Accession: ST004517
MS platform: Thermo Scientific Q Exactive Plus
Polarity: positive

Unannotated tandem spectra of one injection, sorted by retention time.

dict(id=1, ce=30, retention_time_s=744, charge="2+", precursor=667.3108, peaks=[
    (110.036,214),
    (133.086,494),
    (149.023,427),
    (177.112,172),
    (193.049,725),
    (206.057,415),
    (237.076,268),
    (302.078,1000),
    (302.580,249),
    (385.091,229)
])

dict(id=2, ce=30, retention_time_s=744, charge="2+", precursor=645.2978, peaks=[
    (89.060,572),
    (110.036,220),
    (133.086,412),
    (149.023,423),
    (193.049,750),
    (206.057,535),
    (237.076,299),
    (302.078,1000),
    (302.580,250),
    (385.091,247)
])

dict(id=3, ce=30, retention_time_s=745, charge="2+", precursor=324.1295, peaks=[
    (124.076,142),
    (166.086,72),
    (180.102,1000),
    (181.105,84),
    (303.170,259),
    (319.111,118),
    (345.089,162),
    (363.100,351),
    (364.103,63),
    (386.116,69)
])

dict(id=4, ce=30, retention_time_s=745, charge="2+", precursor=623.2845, peaks=[
    (89.060,447),
    (110.036,124),
    (133.086,311),
    (149.023,295),
    (193.049,445),
    (206.057,302),
    (237.076,140),
    (302.078,1000),
    (302.580,256),
    (385.092,120)
])

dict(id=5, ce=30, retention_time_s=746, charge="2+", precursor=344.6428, peaks=[
    (124.075,132),
    (180.102,1000),
    (181.105,89),
    (303.170,567),
    (304.174,94),
    (319.111,123),
    (324.130,79),
    (363.100,608),
    (364.103,91),
    (386.116,106)
])

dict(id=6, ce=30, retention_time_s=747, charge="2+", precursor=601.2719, peaks=[
    (87.044,112),
    (89.060,551),
    (110.036,129),
    (133.086,329),
    (149.023,176),
    (177.112,131),
    (193.049,279),
    (206.057,334),
    (302.079,1000),
    (302.580,301)
])

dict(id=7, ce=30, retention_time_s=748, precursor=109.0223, peaks=[
    (51.633,807),
    (56.498,1000),
    (57.904,981),
    (70.437,829),
    (80.939,851),
    (97.427,896)
])

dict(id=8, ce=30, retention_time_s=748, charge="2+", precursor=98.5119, peaks=[
    (56.943,504),
    (57.935,1000),
    (72.938,994),
    (81.070,477),
    (87.004,723),
    (90.948,377),
    (98.512,304),
    (113.964,760),
    (115.964,242),
    (131.974,462)
])

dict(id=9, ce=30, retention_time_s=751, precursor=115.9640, peaks=[
    (56.875,845),
    (69.849,1000),
    (85.082,969),
    (85.557,933)
])

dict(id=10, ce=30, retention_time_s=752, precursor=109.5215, peaks=[
    (57.342,238),
    (63.395,207),
    (68.549,1000),
    (69.631,214),
    (93.409,213),
    (95.173,221),
    (95.529,196),
    (97.424,532)
])

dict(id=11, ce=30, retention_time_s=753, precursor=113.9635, peaks=[
    (62.701,183),
    (68.417,1000),
    (72.923,155),
    (79.700,172),
    (80.366,176),
    (97.427,423),
    (106.213,191)
])

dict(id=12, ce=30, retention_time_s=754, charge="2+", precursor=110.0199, peaks=[
    (55.811,406),
    (61.093,474),
    (69.839,1000),
    (88.410,400),
    (115.810,400)
])

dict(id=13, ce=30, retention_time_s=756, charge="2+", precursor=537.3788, peaks=[
    (87.044,161),
    (89.060,554),
    (117.091,1000),
    (133.086,362),
    (175.133,295),
    (177.112,112),
    (708.472,145),
    (766.517,192),
    (824.558,189),
    (882.606,124)
])

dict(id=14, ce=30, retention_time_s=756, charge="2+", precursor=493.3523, peaks=[
    (87.044,120),
    (89.060,369),
    (101.059,108),
    (117.091,1000),
    (133.086,268),
    (175.133,277),
    (620.422,107),
    (678.463,176),
    (736.504,194),
    (794.545,106)
])

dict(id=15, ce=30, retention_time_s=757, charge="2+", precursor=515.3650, peaks=[
    (87.044,217),
    (89.060,530),
    (101.060,279),
    (117.091,1000),
    (133.086,352),
    (175.133,264),
    (177.112,118),
    (515.365,130),
    (722.487,193),
    (780.529,208)
])

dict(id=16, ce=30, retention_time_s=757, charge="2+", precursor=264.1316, peaks=[
    (95.085,241),
    (113.964,670),
    (131.974,435),
    (214.100,1000),
    (214.602,280),
    (223.105,925),
    (225.608,783),
    (234.614,712),
    (246.122,235),
    (337.253,299)
])

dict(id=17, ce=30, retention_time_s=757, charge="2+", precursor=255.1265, peaks=[
    (95.085,417),
    (113.964,552),
    (131.974,357),
    (205.095,242),
    (214.100,772),
    (214.602,231),
    (223.106,1000),
    (223.607,253),
    (225.608,356),
    (234.614,729)
])

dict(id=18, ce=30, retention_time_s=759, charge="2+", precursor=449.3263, peaks=[
    (87.044,175),
    (89.060,342),
    (117.091,1000),
    (133.086,218),
    (175.133,284),
    (233.175,174),
    (432.300,75),
    (590.412,90),
    (648.452,165),
    (706.492,177)
])

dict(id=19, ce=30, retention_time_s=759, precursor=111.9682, peaks=[
    (54.478,140),
    (61.114,158),
    (68.232,1000),
    (84.607,136),
    (97.426,454),
    (104.091,159),
    (110.374,183)
])

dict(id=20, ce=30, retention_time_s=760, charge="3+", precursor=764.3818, peaks=[
    (163.039,260),
    (177.112,467),
    (184.044,380),
    (193.050,1000),
    (206.058,781),
    (237.076,497),
    (302.079,512),
    (385.092,403),
    (398.100,717),
    (398.602,318)
])

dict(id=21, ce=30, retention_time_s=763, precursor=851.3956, peaks=[
    (437.193,1000),
    (438.197,148)
])

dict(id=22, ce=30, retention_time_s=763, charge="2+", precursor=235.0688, peaks=[
    (107.085,828),
    (108.089,63),
    (119.085,64),
    (135.080,1000),
    (136.084,86),
    (144.958,104),
    (207.010,176),
    (209.026,74),
    (225.021,243),
    (249.020,120)
])

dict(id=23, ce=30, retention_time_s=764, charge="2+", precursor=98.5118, peaks=[
    (56.943,284),
    (57.935,1000),
    (67.869,463),
    (72.938,766),
    (81.070,621),
    (87.004,773),
    (90.948,394),
    (96.009,235),
    (113.964,537),
    (131.974,363)
])

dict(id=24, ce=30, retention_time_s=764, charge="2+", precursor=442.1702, peaks=[
    (69.034,96),
    (107.085,192),
    (119.085,1000),
    (135.080,735),
    (225.021,137),
    (241.062,438),
    (241.563,96),
    (308.098,212),
    (335.058,99),
    (469.131,106)
])

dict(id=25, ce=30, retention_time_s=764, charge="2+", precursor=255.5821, peaks=[
    (107.085,590),
    (119.086,63),
    (135.080,1000),
    (136.084,81),
    (144.958,80),
    (200.984,54),
    (207.010,130),
    (209.027,46),
    (225.021,185),
    (249.021,115)
])

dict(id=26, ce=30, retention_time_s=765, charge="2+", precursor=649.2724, peaks=[
    (101.060,523),
    (110.036,329),
    (117.091,263),
    (119.086,1000),
    (133.086,437),
    (135.080,341),
    (149.023,174),
    (193.050,338),
    (206.058,293),
    (883.336,195)
])

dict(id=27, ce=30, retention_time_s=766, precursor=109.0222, peaks=[
    (60.109,607),
    (60.129,493),
    (70.061,1000),
    (93.135,486)
])

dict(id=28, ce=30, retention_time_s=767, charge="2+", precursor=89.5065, peaks=[
    (72.938,259),
    (77.999,56),
    (87.004,839),
    (96.009,144),
    (98.512,235),
    (108.958,118),
    (113.964,1000),
    (115.964,53),
    (131.974,602),
    (154.990,146)
])

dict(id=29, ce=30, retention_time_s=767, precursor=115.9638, peaks=[
    (59.706,785),
    (61.188,873),
    (70.248,1000),
    (78.582,811),
    (83.971,755),
    (89.185,874)
])

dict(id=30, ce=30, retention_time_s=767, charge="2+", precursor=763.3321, peaks=[
    (133.086,630),
    (149.023,598),
    (184.044,359),
    (193.050,1000),
    (206.058,548),
    (237.076,375),
    (302.079,400),
    (385.092,300),
    (398.100,946),
    (398.601,323)
])

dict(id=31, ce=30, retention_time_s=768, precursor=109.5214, peaks=[
    (51.735,216),
    (60.526,228),
    (65.565,216),
    (68.381,241),
    (68.549,1000),
    (97.426,402)
])

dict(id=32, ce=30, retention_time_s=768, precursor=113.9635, peaks=[
    (50.412,738),
    (56.036,703),
    (57.374,641),
    (70.070,1000)
])

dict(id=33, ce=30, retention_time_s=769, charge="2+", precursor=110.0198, peaks=[
    (59.215,856),
    (69.682,1000)
])

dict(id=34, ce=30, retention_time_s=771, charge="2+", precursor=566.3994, peaks=[
    (87.044,282),
    (89.060,487),
    (101.060,186),
    (117.091,1000),
    (133.086,343),
    (175.133,310),
    (233.175,143),
    (766.517,166),
    (824.558,217),
    (882.602,185)
])

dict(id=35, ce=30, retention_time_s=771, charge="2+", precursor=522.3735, peaks=[
    (87.044,160),
    (89.060,294),
    (101.060,108),
    (117.091,1000),
    (133.086,218),
    (175.133,388),
    (678.464,117),
    (736.507,208),
    (794.548,199),
    (852.588,103)
])

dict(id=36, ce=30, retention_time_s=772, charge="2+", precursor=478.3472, peaks=[
    (67.920,130),
    (87.044,122),
    (89.060,196),
    (117.091,1000),
    (133.086,160),
    (175.133,274),
    (233.175,94),
    (648.451,167),
    (706.492,234),
    (764.537,125)
])

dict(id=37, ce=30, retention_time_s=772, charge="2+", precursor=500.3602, peaks=[
    (87.044,131),
    (89.060,276),
    (101.060,119),
    (117.091,1000),
    (133.086,212),
    (175.133,335),
    (233.175,110),
    (692.480,197),
    (750.521,202),
    (808.562,116)
])

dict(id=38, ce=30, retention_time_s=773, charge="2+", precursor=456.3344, peaks=[
    (87.044,139),
    (89.060,220),
    (101.060,701),
    (102.063,255),
    (117.091,1000),
    (133.086,146),
    (175.133,329),
    (233.175,143),
    (662.470,155),
    (720.508,139)
])

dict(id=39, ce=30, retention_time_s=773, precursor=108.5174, peaks=[
    (53.519,860),
    (70.611,868),
    (97.913,1000)
])

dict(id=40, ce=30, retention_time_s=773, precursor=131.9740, peaks=[
    (68.889,130),
    (70.929,127),
    (86.096,126),
    (88.004,756),
    (89.002,305),
    (97.010,1000),
    (98.007,379),
    (106.015,132),
    (111.020,236),
    (115.964,125)
])

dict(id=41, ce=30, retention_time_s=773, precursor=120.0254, peaks=[
    (53.499,132),
    (66.626,128),
    (67.878,1000),
    (86.237,160),
    (92.484,139),
    (97.427,487)
])

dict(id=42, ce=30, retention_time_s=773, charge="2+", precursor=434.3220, peaks=[
    (89.060,173),
    (117.091,1000),
    (119.086,294),
    (120.089,187),
    (133.086,92),
    (135.080,99),
    (175.133,338),
    (233.175,144),
    (618.440,164),
    (676.481,129)
])

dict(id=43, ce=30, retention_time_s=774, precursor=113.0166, peaks=[
    (59.695,289),
    (63.085,302),
    (68.934,1000),
    (97.422,365),
    (97.427,342)
])

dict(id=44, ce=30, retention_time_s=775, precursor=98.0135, peaks=[
    (55.935,128),
    (56.943,600),
    (57.935,413),
    (72.938,1000),
    (78.998,37),
    (81.070,124),
    (87.004,568),
    (90.948,383),
    (96.009,92)
])

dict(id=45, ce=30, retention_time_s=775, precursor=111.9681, peaks=[
    (55.803,222),
    (68.840,1000),
    (73.944,327),
    (85.016,281),
    (97.426,497),
    (103.251,259),
    (109.973,298)
])

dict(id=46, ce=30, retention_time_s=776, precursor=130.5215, peaks=[
    (68.415,757),
    (68.419,907),
    (77.322,402),
    (84.727,373),
    (87.004,635),
    (88.004,1000),
    (97.009,388),
    (97.424,801),
    (99.512,477),
    (100.657,391)
])

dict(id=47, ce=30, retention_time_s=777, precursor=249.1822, peaks=[
    (57.935,137),
    (84.081,223),
    (86.096,134),
    (95.086,107),
    (107.085,87),
    (115.075,116),
    (135.117,86),
    (161.096,82),
    (244.889,256),
    (249.183,1000)
])

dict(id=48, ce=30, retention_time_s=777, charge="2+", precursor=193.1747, peaks=[
    (57.070,269),
    (71.086,108),
    (84.081,1000),
    (86.097,101),
    (135.044,38),
    (149.023,43),
    (170.172,873),
    (170.674,189),
    (179.177,39),
    (190.685,69)
])

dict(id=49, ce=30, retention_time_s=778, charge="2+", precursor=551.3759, peaks=[
    (87.044,48),
    (89.060,167),
    (101.060,1000),
    (102.063,39),
    (117.091,124),
    (133.086,117),
    (175.133,36),
    (177.112,43),
    (752.500,44),
    (810.543,44)
])

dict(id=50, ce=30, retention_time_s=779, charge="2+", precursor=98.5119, peaks=[
    (56.943,463),
    (57.935,748),
    (67.776,490),
    (67.780,363),
    (72.938,1000),
    (81.070,379),
    (87.004,491),
    (90.948,415),
    (113.964,610),
    (131.974,313)
])

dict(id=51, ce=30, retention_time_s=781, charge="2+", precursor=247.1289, peaks=[
    (81.070,1000),
    (83.086,859),
    (93.070,596),
    (95.085,796),
    (105.070,666),
    (107.085,599),
    (161.133,603),
    (187.148,582),
    (215.108,614),
    (235.621,841)
])

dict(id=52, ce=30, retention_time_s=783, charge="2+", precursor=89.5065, peaks=[
    (72.938,256),
    (77.999,51),
    (87.004,821),
    (96.009,145),
    (98.512,234),
    (108.958,128),
    (113.964,1000),
    (115.964,68),
    (131.974,612),
    (154.990,160)
])

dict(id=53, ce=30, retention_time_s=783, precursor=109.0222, peaks=[
    (57.220,847),
    (60.047,832),
    (62.096,890),
    (65.415,1000),
    (73.739,878)
])

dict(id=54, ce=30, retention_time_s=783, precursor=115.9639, peaks=[
    (56.494,157),
    (68.108,1000),
    (97.422,210),
    (97.427,423)
])

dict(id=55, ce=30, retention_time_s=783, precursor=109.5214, peaks=[
    (54.314,362),
    (60.919,336),
    (62.396,413),
    (68.247,390),
    (68.715,1000),
    (72.420,377),
    (87.149,359),
    (91.894,398),
    (97.422,394),
    (97.427,508)
])

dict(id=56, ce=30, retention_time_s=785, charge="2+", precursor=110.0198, peaks=[
    (52.617,838),
    (62.549,1000),
    (87.500,845),
    (90.855,839)
])

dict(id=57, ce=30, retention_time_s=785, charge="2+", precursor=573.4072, peaks=[
    (87.044,248),
    (89.060,342),
    (101.060,145),
    (117.091,1000),
    (133.086,245),
    (175.133,385),
    (233.175,140),
    (780.533,158),
    (838.574,209),
    (896.614,154)
])

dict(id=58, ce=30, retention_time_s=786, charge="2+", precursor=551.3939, peaks=[
    (87.044,223),
    (89.060,297),
    (115.075,119),
    (117.091,1000),
    (133.086,202),
    (175.133,341),
    (233.175,125),
    (736.508,121),
    (794.547,171),
    (852.589,164)
])

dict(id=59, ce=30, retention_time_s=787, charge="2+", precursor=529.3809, peaks=[
    (87.044,184),
    (89.060,181),
    (117.091,1000),
    (133.086,182),
    (175.133,366),
    (233.175,144),
    (256.263,208),
    (692.478,126),
    (750.518,205),
    (808.562,190)
])

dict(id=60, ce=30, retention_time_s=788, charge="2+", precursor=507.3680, peaks=[
    (87.044,172),
    (89.060,197),
    (115.075,109),
    (117.091,1000),
    (133.086,143),
    (175.133,338),
    (233.175,159),
    (706.497,169),
    (764.536,194),
    (822.575,118)
])

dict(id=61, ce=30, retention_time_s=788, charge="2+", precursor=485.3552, peaks=[
    (87.044,242),
    (89.060,176),
    (115.075,88),
    (117.091,1000),
    (133.086,146),
    (175.133,320),
    (233.175,177),
    (662.470,142),
    (720.510,188),
    (778.554,95)
])

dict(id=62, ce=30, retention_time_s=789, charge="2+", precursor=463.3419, peaks=[
    (87.044,188),
    (89.060,189),
    (115.075,97),
    (117.091,1000),
    (175.133,397),
    (195.123,78),
    (233.175,163),
    (618.439,94),
    (676.483,179),
    (734.525,122)
])

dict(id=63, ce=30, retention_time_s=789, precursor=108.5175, peaks=[
    (52.359,766),
    (57.805,846),
    (62.950,859),
    (65.228,775),
    (70.614,1000),
    (103.167,807),
    (105.552,839)
])

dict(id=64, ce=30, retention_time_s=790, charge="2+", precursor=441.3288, peaks=[
    (87.044,177),
    (89.060,163),
    (115.075,76),
    (117.091,1000),
    (133.086,138),
    (175.133,418),
    (233.175,208),
    (291.217,102),
    (632.455,115),
    (690.498,126)
])

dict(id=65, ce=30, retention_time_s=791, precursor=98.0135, peaks=[
    (55.055,52),
    (55.935,120),
    (56.943,466),
    (57.935,457),
    (72.938,1000),
    (77.999,49),
    (81.070,177),
    (87.004,415),
    (90.948,386),
    (96.010,65)
])

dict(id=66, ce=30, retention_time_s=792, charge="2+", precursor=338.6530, peaks=[
    (57.071,773),
    (67.789,362),
    (69.070,434),
    (71.086,651),
    (81.070,527),
    (83.086,569),
    (85.101,323),
    (95.085,613),
    (97.101,392),
    (277.000,1000)
])

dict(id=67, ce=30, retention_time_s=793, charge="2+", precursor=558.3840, peaks=[
    (87.044,47),
    (89.060,143),
    (101.060,1000),
    (117.091,146),
    (133.086,92),
    (175.134,40),
    (177.113,46),
    (766.521,47),
    (824.562,49),
    (882.605,36)
])

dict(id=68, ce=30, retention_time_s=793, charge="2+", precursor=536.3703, peaks=[
    (89.060,133),
    (101.060,1000),
    (117.091,135),
    (133.086,85),
    (175.133,48),
    (455.260,43),
    (473.271,112),
    (491.281,68),
    (722.487,40),
    (780.533,49)
])

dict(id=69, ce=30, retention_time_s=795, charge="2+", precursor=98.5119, peaks=[
    (56.943,375),
    (57.935,1000),
    (68.406,216),
    (72.938,764),
    (81.070,314),
    (87.004,404),
    (90.948,221),
    (113.964,444),
    (116.972,167),
    (131.974,159)
])

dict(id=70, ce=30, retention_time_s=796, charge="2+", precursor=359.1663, peaks=[
    (57.071,717),
    (59.050,662),
    (71.086,642),
    (95.085,475),
    (127.039,563),
    (186.969,1000),
    (234.990,751),
    (239.237,777),
    (277.001,927),
    (318.140,400)
])

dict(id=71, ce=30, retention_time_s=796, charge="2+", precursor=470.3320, peaks=[
    (89.060,86),
    (101.060,1000),
    (102.063,51),
    (117.091,111),
    (133.086,45),
    (151.075,45),
    (175.133,49),
    (203.107,46),
    (648.453,52),
    (706.496,47)
])

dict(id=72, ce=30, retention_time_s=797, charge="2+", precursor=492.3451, peaks=[
    (89.060,100),
    (97.423,52),
    (101.060,1000),
    (102.063,44),
    (115.075,33),
    (117.091,140),
    (133.086,77),
    (175.133,52),
    (692.477,49),
    (750.518,39)
])

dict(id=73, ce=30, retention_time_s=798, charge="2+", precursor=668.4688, peaks=[
    (101.060,352),
    (110.036,321),
    (115.075,221),
    (117.091,1000),
    (133.086,636),
    (149.023,182),
    (175.133,401),
    (177.112,231),
    (193.049,261),
    (206.057,258)
])

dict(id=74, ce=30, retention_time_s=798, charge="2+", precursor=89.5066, peaks=[
    (72.938,265),
    (77.999,53),
    (87.004,843),
    (96.009,185),
    (98.512,245),
    (108.958,143),
    (113.964,1000),
    (115.964,74),
    (131.974,626),
    (154.990,165)
])

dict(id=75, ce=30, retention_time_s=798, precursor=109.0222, peaks=[
    (52.682,96),
    (60.236,104),
    (67.834,1000),
    (75.788,98),
    (97.424,479)
])

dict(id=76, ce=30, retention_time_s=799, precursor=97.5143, peaks=[
    (55.055,124),
    (55.935,400),
    (56.943,559),
    (57.935,131),
    (67.927,510),
    (70.057,70),
    (72.938,1000),
    (87.004,220),
    (90.947,496)
])

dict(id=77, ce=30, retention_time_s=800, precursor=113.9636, peaks=[
    (51.077,702),
    (53.088,828),
    (57.233,773),
    (75.513,804),
    (94.763,699),
    (105.034,1000)
])

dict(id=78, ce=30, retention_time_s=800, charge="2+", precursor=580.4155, peaks=[
    (87.044,286),
    (89.060,315),
    (101.060,151),
    (115.075,142),
    (117.091,1000),
    (133.086,238),
    (175.133,360),
    (794.547,153),
    (852.589,186),
    (910.629,177)
])

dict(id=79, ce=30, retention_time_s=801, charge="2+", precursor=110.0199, peaks=[
    (55.856,883),
    (118.096,709),
    (157.704,883),
    (171.921,918),
    (186.382,1000),
    (216.039,803)
])

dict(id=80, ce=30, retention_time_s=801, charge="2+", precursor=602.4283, peaks=[
    (87.044,295),
    (89.060,393),
    (101.060,203),
    (115.075,140),
    (117.091,1000),
    (133.086,313),
    (175.133,356),
    (233.175,182),
    (896.614,149),
    (954.661,150)
])

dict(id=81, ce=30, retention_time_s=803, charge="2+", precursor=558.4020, peaks=[
    (87.044,265),
    (89.060,310),
    (115.075,111),
    (117.091,1000),
    (133.086,233),
    (175.133,343),
    (233.175,152),
    (750.519,114),
    (808.560,159),
    (866.606,125)
])

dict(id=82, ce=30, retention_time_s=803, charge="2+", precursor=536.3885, peaks=[
    (87.044,252),
    (89.060,267),
    (101.060,119),
    (117.091,1000),
    (133.086,174),
    (175.133,383),
    (233.175,131),
    (706.493,114),
    (764.536,158),
    (822.578,159)
])

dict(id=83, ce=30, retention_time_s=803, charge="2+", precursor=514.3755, peaks=[
    (87.044,318),
    (89.060,206),
    (115.075,89),
    (117.091,1000),
    (133.086,160),
    (175.133,374),
    (233.175,144),
    (720.512,147),
    (778.552,183),
    (836.594,95)
])

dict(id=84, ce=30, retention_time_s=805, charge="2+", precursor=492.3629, peaks=[
    (87.044,263),
    (89.060,282),
    (115.075,98),
    (117.091,1000),
    (133.086,126),
    (175.133,394),
    (233.175,158),
    (676.485,120),
    (734.523,159),
    (792.569,108)
])

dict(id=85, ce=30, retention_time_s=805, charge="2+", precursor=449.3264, peaks=[
    (71.086,216),
    (73.029,97),
    (85.101,215),
    (87.044,132),
    (89.060,1000),
    (133.086,539),
    (177.112,175),
    (362.222,375),
    (362.724,146),
    (370.736,149)
])

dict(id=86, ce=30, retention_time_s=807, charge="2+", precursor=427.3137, peaks=[
    (71.086,308),
    (85.101,286),
    (87.044,104),
    (89.060,1000),
    (133.086,562),
    (177.112,203),
    (340.209,676),
    (340.711,217),
    (348.723,134),
    (696.437,122)
])

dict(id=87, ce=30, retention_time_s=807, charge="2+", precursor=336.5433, peaks=[
    (149.023,113),
    (175.983,219),
    (176.001,220),
    (197.996,587),
    (198.498,113),
    (250.010,192),
    (272.004,1000),
    (272.505,249),
    (294.017,290),
    (323.536,312)
])

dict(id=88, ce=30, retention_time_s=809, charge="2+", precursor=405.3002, peaks=[
    (57.070,314),
    (71.086,335),
    (85.101,323),
    (87.044,128),
    (89.060,1000),
    (133.086,542),
    (177.112,130),
    (318.196,729),
    (318.697,200),
    (652.409,150)
])

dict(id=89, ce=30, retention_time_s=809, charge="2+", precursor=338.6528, peaks=[
    (57.070,586),
    (71.086,538),
    (85.028,533),
    (85.101,331),
    (95.085,512),
    (97.028,656),
    (127.039,470),
    (174.969,581),
    (234.990,493),
    (277.000,1000)
])

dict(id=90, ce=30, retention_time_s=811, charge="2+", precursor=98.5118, peaks=[
    (56.943,571),
    (57.935,835),
    (68.320,464),
    (72.937,1000),
    (81.070,371),
    (87.004,290),
    (90.948,407),
    (113.964,284),
    (116.972,220),
    (131.974,219)
])

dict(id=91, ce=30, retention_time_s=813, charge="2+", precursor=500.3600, peaks=[
    (71.086,257),
    (73.029,182),
    (85.101,305),
    (87.044,221),
    (89.060,1000),
    (101.060,284),
    (133.086,521),
    (177.112,258),
    (221.139,162),
    (421.770,164)
])

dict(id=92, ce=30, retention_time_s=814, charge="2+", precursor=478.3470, peaks=[
    (71.086,313),
    (73.029,176),
    (85.101,344),
    (87.044,199),
    (89.060,1000),
    (102.068,162),
    (133.086,570),
    (177.112,270),
    (221.138,187),
    (391.243,184)
])

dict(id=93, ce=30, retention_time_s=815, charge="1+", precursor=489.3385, peaks=[
    (489.192,7),
    (489.222,6),
    (489.340,1000),
    (489.488,7)
])

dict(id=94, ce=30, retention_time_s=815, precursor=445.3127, peaks=[
    (445.184,6),
    (445.213,6),
    (445.313,1000),
    (445.443,6)
])

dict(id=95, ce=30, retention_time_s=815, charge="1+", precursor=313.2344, peaks=[
    (313.159,7),
    (313.174,6),
    (313.235,1000),
    (313.311,7)
])

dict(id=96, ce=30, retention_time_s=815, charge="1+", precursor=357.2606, peaks=[
    (357.169,7),
    (357.187,6),
    (357.261,1000),
    (357.335,5),
    (357.353,7)
])

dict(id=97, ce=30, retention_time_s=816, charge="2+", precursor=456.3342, peaks=[
    (71.086,356),
    (73.029,206),
    (80.055,193),
    (85.101,388),
    (87.044,206),
    (89.060,1000),
    (102.068,171),
    (133.086,543),
    (177.112,232),
    (369.230,236)
])

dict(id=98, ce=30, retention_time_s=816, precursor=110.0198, peaks=[
    (51.942,1000),
    (52.902,889),
    (58.547,697),
    (89.440,868),
    (97.426,966)
])

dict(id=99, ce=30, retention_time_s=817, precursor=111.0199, peaks=[
    (50.818,143),
    (51.859,152),
    (60.680,154),
    (62.312,165),
    (65.569,146),
    (67.980,1000),
    (69.466,175),
    (71.907,151),
    (97.426,651)
])

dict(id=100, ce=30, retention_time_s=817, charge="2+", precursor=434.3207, peaks=[
    (71.086,431),
    (73.029,230),
    (80.055,191),
    (85.101,438),
    (87.044,232),
    (89.060,1000),
    (133.086,553),
    (177.112,261),
    (221.138,283),
    (347.217,362)
])

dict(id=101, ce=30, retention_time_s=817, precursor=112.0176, peaks=[
    (59.372,129),
    (65.323,134),
    (77.001,142),
    (97.425,1000),
    (108.676,135)
])

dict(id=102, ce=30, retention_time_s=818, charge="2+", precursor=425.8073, peaks=[
    (71.086,339),
    (73.029,190),
    (85.101,343),
    (87.044,240),
    (89.060,1000),
    (133.086,523),
    (165.091,326),
    (177.112,218),
    (199.125,161),
    (221.138,235)
])

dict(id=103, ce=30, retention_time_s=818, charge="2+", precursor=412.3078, peaks=[
    (71.086,511),
    (73.029,209),
    (85.101,503),
    (89.060,1000),
    (133.086,580),
    (177.112,285),
    (199.125,201),
    (221.138,215),
    (243.151,215),
    (325.204,500)
])

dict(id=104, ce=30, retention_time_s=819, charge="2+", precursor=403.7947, peaks=[
    (57.070,354),
    (71.086,434),
    (73.029,262),
    (85.101,387),
    (87.044,205),
    (89.060,1000),
    (133.086,520),
    (177.112,280),
    (199.125,211),
    (221.138,194)
])

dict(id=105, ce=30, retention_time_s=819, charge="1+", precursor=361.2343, peaks=[
    (249.109,8),
    (361.235,1000)
])

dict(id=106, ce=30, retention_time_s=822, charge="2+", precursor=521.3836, peaks=[
    (87.044,176),
    (89.060,181),
    (115.075,123),
    (117.091,1000),
    (133.086,110),
    (175.133,407),
    (233.175,201),
    (734.526,157),
    (792.569,192),
    (850.609,103)
])

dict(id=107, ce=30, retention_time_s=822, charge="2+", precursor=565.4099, peaks=[
    (87.044,221),
    (89.060,453),
    (101.060,600),
    (115.075,187),
    (117.091,1000),
    (133.086,268),
    (175.133,448),
    (177.113,141),
    (233.175,155),
    (822.580,144)
])

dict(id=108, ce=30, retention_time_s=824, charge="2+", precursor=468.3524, peaks=[
    (71.086,366),
    (85.101,444),
    (87.044,431),
    (89.060,834),
    (103.039,1000),
    (117.091,477),
    (133.086,631),
    (433.316,545),
    (451.325,657),
    (468.352,522)
])

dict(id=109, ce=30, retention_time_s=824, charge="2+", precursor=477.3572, peaks=[
    (87.044,127),
    (89.060,202),
    (97.422,84),
    (115.075,107),
    (117.091,1000),
    (175.133,434),
    (233.175,244),
    (646.478,99),
    (704.513,119),
    (762.553,69)
])

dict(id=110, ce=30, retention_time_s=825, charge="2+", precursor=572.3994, peaks=[
    (87.044,53),
    (89.060,222),
    (101.060,1000),
    (117.091,145),
    (133.086,126),
    (175.133,56),
    (177.112,51),
    (555.410,40),
    (794.551,49),
    (852.587,48)
])

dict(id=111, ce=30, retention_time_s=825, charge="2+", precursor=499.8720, peaks=[
    (71.086,386),
    (85.101,498),
    (86.105,117),
    (87.044,154),
    (89.060,1000),
    (90.063,172),
    (117.091,213),
    (133.086,447),
    (177.112,177),
    (482.377,488)
])

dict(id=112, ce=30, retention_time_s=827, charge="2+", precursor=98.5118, peaks=[
    (56.943,404),
    (57.935,1000),
    (67.796,665),
    (67.800,516),
    (72.938,792),
    (81.070,514),
    (87.004,298),
    (90.948,353),
    (113.964,241),
    (116.972,243)
])

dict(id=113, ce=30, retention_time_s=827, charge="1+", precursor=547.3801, peaks=[
    (60.932,7),
    (547.381,1000)
])

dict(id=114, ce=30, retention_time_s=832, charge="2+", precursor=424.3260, peaks=[
    (59.050,499),
    (71.086,969),
    (85.101,1000),
    (87.044,302),
    (103.039,533),
    (141.164,258),
    (163.096,401),
    (209.102,433),
    (267.144,401),
    (407.300,384)
])

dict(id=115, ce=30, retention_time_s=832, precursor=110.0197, peaks=[
    (55.844,914),
    (67.270,872),
    (69.996,927),
    (74.457,1000),
    (107.884,960)
])

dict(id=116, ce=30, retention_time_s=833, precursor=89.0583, peaks=[
    (55.935,40),
    (71.930,29),
    (71.941,29),
    (72.938,294),
    (74.998,62),
    (77.999,71),
    (84.003,37),
    (86.007,42),
    (87.004,1000)
])

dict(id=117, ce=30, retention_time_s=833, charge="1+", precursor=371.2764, peaks=[
    (371.179,6),
    (371.277,1000),
    (371.375,6)
])

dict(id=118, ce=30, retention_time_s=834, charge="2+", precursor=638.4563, peaks=[
    (89.060,382),
    (101.060,235),
    (110.036,174),
    (115.075,218),
    (117.091,1000),
    (133.086,316),
    (175.133,508),
    (233.175,198),
    (910.631,174),
    (968.677,161)
])
